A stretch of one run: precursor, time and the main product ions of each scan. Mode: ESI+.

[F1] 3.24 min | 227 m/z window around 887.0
73.0469;167 80.9553;999 82.9524;228 85.0353;231 91.0627;352
96.9252;467 112.8958;716 114.8933;240 145.0496;257 152.0569;181
156.9544;278 167.0553;263 188.9024;197 285.0100;188 299.0620;353
325.1141;304 487.1654;175 865.2798;209

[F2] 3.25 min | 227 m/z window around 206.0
55.0546;632 55.9347;539 56.9651;306 57.9351;320 58.0654;337
59.0607;361 62.9293;999 64.9274;488 69.0336;609 71.0492;353
72.9372;852 85.0352;331 95.0535;326 98.9788;731 100.1155;705
116.9860;479 132.9583;636 150.9690;982

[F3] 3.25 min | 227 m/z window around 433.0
55.0546;680 57.0702;292 59.0607;964 62.9293;228 67.0544;160
71.0857;203 91.0595;248 91.0627;184 98.9877;999 100.1156;198
149.0235;205 172.1156;187 210.1491;571 215.0974;422 228.1597;267
231.0842;237 281.1082;191 337.2123;221

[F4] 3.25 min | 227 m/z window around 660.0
59.0607;267 73.0469;318 80.9553;999 82.9524;428 85.0353;319
91.0627;672 96.9252;329 97.0319;242 100.1156;244 104.9936;235
112.0507;238 112.8957;725 128.9537;266 147.0031;364 225.0434;293
237.0796;364 325.1130;235 371.1014;275

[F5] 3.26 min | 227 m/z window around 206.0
55.0546;585 55.9347;460 56.9651;330 57.9351;320 59.0607;338
62.9293;948 64.9274;437 69.0336;626 71.0492;347 72.9372;840
85.0352;343 95.0535;307 98.9788;680 100.1156;697 111.0442;286
116.9860;492 132.9583;575 150.9690;999

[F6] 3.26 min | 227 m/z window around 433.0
55.0546;746 57.0702;289 59.0607;985 62.9293;256 71.0857;205
91.0595;230 91.0627;209 98.9877;999 100.1156;213 149.0235;215
172.1156;213 210.1491;623 215.0974;486 228.1596;280 229.0685;178
231.0841;280 281.1080;201 337.2122;249

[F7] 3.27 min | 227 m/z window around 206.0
53.0390;307 55.0546;722 55.9347;537 56.9651;343 58.0654;338
59.0607;333 62.9293;999 64.9274;432 69.0336;625 71.0493;363
72.9372;942 85.0352;330 95.0535;344 98.9788;719 100.1156;712
116.9860;457 132.9583;571 150.9690;891

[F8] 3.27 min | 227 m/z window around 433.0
55.0546;674 57.0702;286 59.0607;999 62.9293;222 71.0857;181
91.0595;213 91.0627;162 98.9877;859 100.1156;185 149.0235;203
172.1156;165 210.1490;592 215.0973;402 228.1596;245 231.0841;279
281.1077;192 337.2122;221 395.2155;152

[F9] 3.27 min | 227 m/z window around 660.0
73.0468;268 80.9553;999 82.9525;320 85.0352;349 91.0627;745
96.9251;250 100.1156;260 104.9937;238 112.8958;642 114.8930;268
136.0620;234 147.0030;260 152.0569;229 225.0430;226 237.0795;255
299.0615;278 325.1134;234 371.1013;316

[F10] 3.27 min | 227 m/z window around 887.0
73.0469;251 80.9552;841 82.9524;247 85.0353;369 91.0626;478
96.9252;447 112.8957;999 114.8933;328 127.0391;197 145.0498;320
152.0568;187 156.9544;367 167.0557;209 188.9023;232 285.0102;199
299.0613;342 325.1122;400 865.2772;205

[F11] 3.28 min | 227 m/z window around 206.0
55.0546;684 55.9347;490 56.9651;365 57.9351;321 59.0607;363
62.9293;999 64.9274;496 69.0336;690 71.0492;340 72.9372;835
85.0352;339 95.0535;355 98.9788;710 100.1155;701 111.0441;313
116.9860;487 132.9583;616 150.9689;898

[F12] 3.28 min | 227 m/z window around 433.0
55.0546;767 57.0702;328 59.0607;961 62.9293;230 67.0544;155
71.0856;213 91.0595;245 98.9876;999 100.1156;199 149.0236;211
172.1156;178 210.1490;619 215.0973;412 228.1597;287 229.0685;178
231.0842;297 281.1079;194 337.2123;242

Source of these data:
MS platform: Q Exactive HF-X
Study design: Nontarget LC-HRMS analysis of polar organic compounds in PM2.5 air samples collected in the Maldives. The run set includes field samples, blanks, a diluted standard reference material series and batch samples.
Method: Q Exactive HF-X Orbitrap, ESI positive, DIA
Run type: blank
Dataset: MCOH LC-Orbitrap HRMS ESI+ POC Dataset
MassIVE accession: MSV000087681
